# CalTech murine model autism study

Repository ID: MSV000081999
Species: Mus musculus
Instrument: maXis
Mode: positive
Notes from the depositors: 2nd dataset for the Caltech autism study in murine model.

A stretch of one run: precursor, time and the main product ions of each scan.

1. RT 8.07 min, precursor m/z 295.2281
83.086	7
137.057	6
138.093	4
164.156	9
179.144	8
194.100	4
199.144	5
201.073	8
207.115	6
226.922	6
237.234	6
249.222	6
250.255	22
255.205	6
259.080	5
261.228	10
270.971	4
277.853	6
278.245	100
279.250	13
293.206	5

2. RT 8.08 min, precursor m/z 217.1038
100.990	6
132.956	8
133.098	8
133.926	7
150.052	10
151.940	10
167.021	7
169.951	8
193.966	6
195.069	10
217.106	100

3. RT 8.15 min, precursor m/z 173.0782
97.991	6
130.006	5
140.950	6
149.998	4
150.944	6
153.979	6
155.934	6
155.973	14
167.975	8
173.078	100

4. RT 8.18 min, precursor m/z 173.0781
113.940	5
133.080	5
149.939	19
154.966	8
155.971	16
158.021	11
161.063	5
168.953	5
170.097	9
173.079	100

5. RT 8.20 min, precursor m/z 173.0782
98.980	9
111.974	6
130.057	5
131.972	13
139.077	13
149.958	14
150.016	8
173.077	100

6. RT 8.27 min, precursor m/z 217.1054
97.102	4
99.080	5
113.960	5
116.990	6
122.992	6
123.080	6
129.101	6
141.044	6
145.018	3
151.937	5
157.102	5
162.972	7
170.091	7
171.096	6
174.962	7
175.954	6
185.091	9
199.027	5
211.981	5
217.104	100

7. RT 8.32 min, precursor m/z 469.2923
81.073	4
83.085	5
97.100	4
98.983	27
155.011	100
161.130	3
173.020	17
203.180	3
229.047	59
395.259	17
437.340	4
450.286	4
467.352	5
469.294	54

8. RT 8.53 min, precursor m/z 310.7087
89.019	8
133.100	8
135.116	6
145.101	6
161.136	5
175.149	15
211.132	7
224.163	6
231.159	30
240.166	23
249.168	18
257.148	8
264.265	11
266.151	11
271.244	5
287.690	10
288.193	8
292.113	8
292.266	67
293.267	25
296.695	13
299.202	100
299.704	25
300.202	9
308.208	16
308.710	21
309.072	5
309.128	11

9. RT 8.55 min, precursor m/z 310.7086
99.950	10
110.064	12
222.154	9
225.155	7
231.157	30
233.157	8
240.164	65
246.814	8
246.991	7
249.169	38
257.148	11
258.177	17
266.151	17
274.091	16
275.103	8
275.161	13
277.114	8
287.705	7
292.226	7
292.263	54
293.259	12
296.707	11
299.200	100
299.305	11
299.701	28
300.202	23
308.203	36
308.707	19

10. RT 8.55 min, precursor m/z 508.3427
95.087	5
134.108	4
142.025	11
145.084	8
155.012	5
161.133	5
163.151	5
177.054	10
187.147	5
203.180	5
216.060	5
217.193	6
243.203	10
258.293	4
336.332	19
339.288	8
367.320	77
368.324	7
369.326	5
443.317	5
490.329	22
491.343	5
493.287	7
496.355	7
498.310	5
505.390	5
506.336	6
508.338	100

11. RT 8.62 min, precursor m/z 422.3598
83.086	6
109.102	4
135.119	4
137.059	100
138.064	7
145.098	5
147.114	5
155.011	11
163.109	4
173.134	5
191.176	5
243.211	5
245.191	4
281.103	4
291.217	4
334.239	4
339.269	4
353.237	5
360.996	5
361.310	62
362.313	24
385.312	4
386.331	4
390.225	5
407.329	4
407.355	4
420.299	4
420.334	6

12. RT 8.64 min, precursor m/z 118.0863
76.934	4
118.086	100

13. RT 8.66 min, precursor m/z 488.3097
93.066	8
114.059	12
116.052	8
120.965	6
167.092	7
179.108	7
195.119	8
228.099	9
261.194	6
283.278	12
293.080	11
323.271	7
327.161	6
327.290	15
328.156	15
329.090	6
389.221	7
445.270	40
446.265	12
458.130	21
458.309	9
471.320	7
485.322	10
485.359	10
486.242	7
486.274	14
486.326	15
488.315	100

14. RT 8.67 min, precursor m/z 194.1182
135.043	100
147.119	35
149.013	28
157.017	30
169.991	21
181.981	33
187.965	23

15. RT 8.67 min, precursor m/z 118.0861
85.949	13
118.087	100

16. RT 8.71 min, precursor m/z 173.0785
89.906	8
89.955	8
126.973	5
130.938	6
131.926	9
136.924	12
142.951	7
148.977	19
149.940	13
150.011	6
150.945	7
156.977	9
173.078	100

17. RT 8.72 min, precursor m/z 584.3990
81.071	4
97.058	4
134.107	5
146.026	5
147.054	5
181.082	7
183.047	5
203.136	4
260.094	7
288.102	4
318.092	5
329.197	5
340.320	5
384.330	6
403.365	7
423.035	4
423.314	5
449.319	5
462.345	6
482.242	5
566.234	5
566.387	100
567.388	28
568.378	11
569.422	4
582.367	4
582.513	4
584.393	12

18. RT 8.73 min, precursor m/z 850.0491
86.094	5
117.090	6
214.106	5
245.933	8
279.035	6
300.278	5
319.942	5
373.288	5
386.951	5
393.212	5
436.944	6
477.362	5
543.957	5
564.185	5
594.014	6
657.284	5
675.979	18
683.543	5
696.991	6
737.860	5
807.910	6
808.003	100
809.004	23
809.997	7
813.999	6
815.726	6
847.537	5
850.039	36

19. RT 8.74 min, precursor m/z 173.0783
109.101	13
114.950	10
126.974	8
149.940	9
151.932	6
155.976	5
167.977	8
168.019	6
173.077	100

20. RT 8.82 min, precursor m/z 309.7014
91.058	18
138.070	20
155.090	15
163.096	23
163.145	23
169.097	14
171.992	22
185.126	16
202.165	15
220.132	17
230.156	22
239.156	61
248.163	94
257.111	14
266.170	14
274.085	42
286.687	48
287.189	21
287.684	27
292.103	20
295.690	17
296.191	18
297.686	19
298.194	100
298.694	85
306.258	18
307.202	33
307.696	22

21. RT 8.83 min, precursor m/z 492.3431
75.045	5
81.070	13
83.084	10
98.984	8
109.106	7
118.085	6
121.105	5
155.011	100
156.008	5
173.017	24
189.000	6
229.047	20
250.180	7
259.950	5
287.272	7
311.249	6
320.330	32
321.345	9
338.341	10
352.092	6
355.210	10
355.322	18
371.205	7
401.169	5
421.284	7
455.348	8
469.734	7
478.340	7

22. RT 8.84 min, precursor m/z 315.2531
86.095	8
87.080	8
97.105	8
109.100	20
116.975	7
118.085	7
119.087	7
125.132	11
126.100	8
139.109	6
139.122	7
139.987	6
154.967	10
176.156	8
178.072	6
211.993	7
225.222	12
238.141	6
269.249	7
278.210	6
287.218	10
290.188	8
299.261	10
302.747	7
310.697	8
313.243	7
313.347	7
315.254	100

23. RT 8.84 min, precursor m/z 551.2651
252.152	3
265.951	3
339.287	3
392.198	3
393.202	2
407.224	8
408.229	4
421.236	4
423.248	3
435.230	4
436.230	4
450.230	3
451.202	2
451.247	3
463.213	6
480.259	3
495.278	6
507.240	4
508.247	10
509.247	4
523.278	14
524.273	6
526.993	3
527.999	6
535.233	4
536.239	3
536.998	3
551.264	100

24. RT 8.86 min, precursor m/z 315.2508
82.074	9
93.068	15
97.098	12
98.072	10
98.983	10
118.971	9
123.117	14
135.121	22
139.991	11
155.001	9
157.101	11
161.133	16
176.158	10
181.158	10
183.040	8
194.112	10
197.025	11
203.180	15
205.196	19
236.966	11
260.975	13
264.156	11
269.248	12
287.213	11
290.691	9
293.088	8
302.690	8
315.254	100

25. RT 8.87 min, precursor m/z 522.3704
83.084	5
98.060	5
104.105	5
119.084	4
134.109	4
135.117	6
142.027	100
159.112	6
161.131	9
184.074	6
193.191	6
229.195	8
255.219	8
270.169	5
297.260	6
353.305	14
381.353	22
382.355	6
395.482	5
427.787	5
457.083	5
459.265	5
467.349	12
481.355	5
519.326	8
519.362	5
519.844	9
520.365	5

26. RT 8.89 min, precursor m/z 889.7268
145.101	6
149.134	13
159.118	8
163.147	7
175.149	17
177.163	60
182.048	5
187.148	7
189.165	14
193.157	10
201.155	7
207.174	6
215.177	11
233.189	22
234.192	7
307.245	6
369.312	6
391.334	11
409.348	100
410.349	49
411.346	7
427.357	68
428.359	29
429.340	6
445.368	28
446.365	8
470.275	6
843.981	12

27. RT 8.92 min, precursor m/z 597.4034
123.046	28
124.052	7
133.105	6
147.042	19
175.077	9
189.054	5
203.142	10
225.992	5
230.081	5
255.211	5
263.050	9
297.195	9
341.266	5
343.012	5
365.159	6
374.689	7
403.356	100
404.357	29
405.373	6
413.745	6
421.365	12
427.357	10
468.362	7
519.907	6
525.361	8
543.382	7
544.374	8
595.442	6

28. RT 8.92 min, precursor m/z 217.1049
118.076	8
127.965	11
132.957	10
135.923	6
182.988	7
192.142	10
193.091	11
194.963	10
195.033	7
205.963	6
217.105	100

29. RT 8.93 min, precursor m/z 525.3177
95.085	4
133.102	3
142.027	15
173.021	5
184.075	4
199.149	4
247.057	3
279.271	3
311.280	3
353.239	4
353.303	100
354.308	27
355.307	4
489.296	8
507.305	7
522.346	3

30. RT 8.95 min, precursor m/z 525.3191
98.985	4
135.119	5
142.027	11
155.011	6
173.018	4
247.058	3
353.305	100
354.309	25
381.351	4
465.336	6
466.338	3
489.303	12
507.311	12
525.317	4

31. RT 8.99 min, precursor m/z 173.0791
113.943	8
149.940	13
155.974	12
173.079	100

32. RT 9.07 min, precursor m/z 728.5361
243.144	4
337.205	5
374.258	23
374.760	11
377.266	100
378.269	14
551.397	11
551.898	8

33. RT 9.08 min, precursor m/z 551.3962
89.059	3
123.114	3
131.002	14
149.011	6
166.055	5
167.030	5
197.121	9
206.125	13
223.048	5
243.142	21
263.236	4
319.194	7
337.205	26
338.211	10
373.995	3
374.157	5
374.260	100
374.679	4
374.759	51
375.259	15
549.270	3
551.401	8

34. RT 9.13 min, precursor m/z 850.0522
147.116	3
161.067	4
164.957	3
184.070	4
225.141	3
244.939	3
247.238	4
284.216	3
335.930	4
355.278	4
377.264	7
397.197	4
401.268	6
409.218	4
431.952	4
436.356	3
453.332	4
464.987	4
523.952	4
583.982	4
652.311	3
675.981	9
677.984	4
808.000	100
809.005	19
847.387	4
847.556	4
847.598	3

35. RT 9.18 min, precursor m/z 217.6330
81.070	33
85.099	4
91.053	7
95.084	6
98.976	5
100.987	6
127.110	6
131.006	24
131.086	4
133.103	13
137.011	8
148.121	4
149.011	54
153.126	13
153.937	6
161.136	5
167.022	27
181.157	4
189.155	5
197.095	11
197.121	62
203.125	6
206.125	100
207.182	7
215.127	6

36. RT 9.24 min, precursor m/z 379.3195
123.044	100
124.048	11
291.230	5
305.244	4
317.182	3
333.239	33
334.249	5
335.191	6
361.307	17
362.310	4
377.194	3
377.268	29
379.323	29

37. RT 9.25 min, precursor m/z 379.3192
109.104	4
123.044	100
123.119	3
125.096	3
168.992	3
212.045	3
221.152	5
258.040	3
280.227	4
291.038	3
305.255	9
315.231	3
317.185	4
333.160	3
333.243	64
334.246	11
335.190	8
361.310	22
362.313	3
377.267	100
379.321	33

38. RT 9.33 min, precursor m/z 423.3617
95.083	9
109.101	11
119.016	11
121.099	13
124.123	7
132.928	9
135.121	11
153.121	8
155.011	22
156.014	9
164.147	8
165.126	10
173.133	11
187.146	8
201.154	21
203.179	19
215.114	8
215.180	12
217.158	10
236.049	8
347.220	8
358.745	9
363.030	9
363.192	11
385.210	9
387.732	8
407.345	12
423.366	100

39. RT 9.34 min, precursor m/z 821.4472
93.078	12
184.073	18
251.115	11
297.121	48
323.999	11
342.330	13
429.372	14
477.196	10
493.174	15
497.331	10
507.198	19
508.203	13
509.248	13
566.210	16
580.230	32
581.232	59
582.242	17
593.241	14
785.427	79
786.131	10
786.340	10
786.430	55
787.433	12
803.430	100
804.445	38
805.444	21
818.420	11
819.476	12

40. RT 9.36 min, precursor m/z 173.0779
116.997	9
119.084	12
131.929	4
149.957	6
155.959	6
155.976	6
167.936	7
173.076	100

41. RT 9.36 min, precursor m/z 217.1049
105.014	9
120.963	7
123.121	6
133.926	7
151.941	22
167.016	7
176.929	5
195.024	10
217.105	100

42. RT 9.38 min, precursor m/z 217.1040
116.984	8
135.923	7
140.000	7
151.978	7
173.985	15
175.988	6
177.125	8
217.104	100

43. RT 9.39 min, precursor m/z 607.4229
103.041	4
165.090	100
166.094	13
423.350	4
431.387	45
432.392	16

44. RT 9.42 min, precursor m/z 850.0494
87.045	10
136.119	4
142.025	5
171.120	5
189.165	6
196.120	4
203.143	4
203.181	5
245.163	4
319.937	5
409.376	4
423.204	4
435.177	6
453.340	4
497.358	5
521.213	4
543.954	7
563.997	4
612.313	6
675.980	14
696.004	5
808.003	100
809.002	14
810.000	7
812.446	4
846.584	10
847.561	6
850.050	50

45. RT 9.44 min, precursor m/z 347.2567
85.103	4
147.082	8
174.139	4
183.099	5
214.124	4
235.895	5
243.119	5
318.368	8
327.059	5
331.242	7
334.671	5
345.076	5
345.235	11
345.284	6
347.255	100

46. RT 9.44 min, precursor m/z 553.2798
104.106	10
108.910	4
184.073	20
184.168	5
215.112	3
340.325	5
381.204	3
409.222	6
423.220	8
435.254	3
450.261	4
451.209	6
451.253	3
462.237	4
463.245	7
481.271	4
496.275	5
497.289	4
509.214	4
522.259	4
523.280	6
524.240	5
532.311	7
533.280	4
535.269	8
550.249	4
551.261	26
553.280	100

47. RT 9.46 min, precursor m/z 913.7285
167.106	4
177.163	5
189.166	7
191.179	34
192.183	5
203.180	24
204.180	5
205.194	8
212.917	4
215.174	4
217.199	4
235.169	7
247.168	4
249.184	23
313.266	5
393.352	16
411.358	29
412.369	21
439.354	100
440.361	43
441.345	4
455.303	4
457.372	10
458.372	6
464.288	4
677.974	5
789.986	6
913.721	5

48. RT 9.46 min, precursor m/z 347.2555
83.086	29
85.100	20
86.096	21
97.100	31
119.083	23
123.112	21
126.136	19
127.035	22
131.001	17
137.094	30
149.008	31
171.111	24
173.131	15
197.192	25
233.162	21
239.239	18
276.159	29
279.290	20
284.233	22
295.160	27
307.114	21
313.271	100
327.194	18
331.213	16
331.290	53
338.249	24

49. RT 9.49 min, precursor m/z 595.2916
141.058	3
161.123	3
175.152	4
235.093	5
406.209	4
423.249	3
431.184	3
432.196	3
435.254	4
447.175	4
447.221	5
448.222	5
461.223	3
462.229	8
465.258	4
467.285	6
478.265	3
493.242	3
506.174	3
508.290	4
521.253	5
535.273	16
536.282	4
551.231	3
569.321	3
580.264	9
592.418	3
595.289	100

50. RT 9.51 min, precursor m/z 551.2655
95.084	3
121.092	3
142.021	5
369.335	15
394.208	3
407.219	5
421.221	3
422.242	5
435.217	5
436.223	3
441.379	5
449.235	5
449.300	4
450.240	5
451.248	5
463.212	10
477.230	5
490.242	4
491.266	2
494.234	3
495.283	2
505.263	4
523.268	16
524.273	3
526.993	4
536.326	3
549.250	5
551.265	100

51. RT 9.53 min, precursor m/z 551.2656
98.986	6
106.045	6
142.025	12
142.078	5
155.007	5
170.152	5
173.016	5
369.300	5
369.335	33
370.338	5
407.215	5
422.236	7
423.255	6
424.271	4
435.219	4
442.377	4
463.217	5
479.244	4
489.436	6
495.281	4
505.273	6
523.266	11
526.984	10
528.992	5
536.346	6
549.250	10
549.301	4
551.265	100
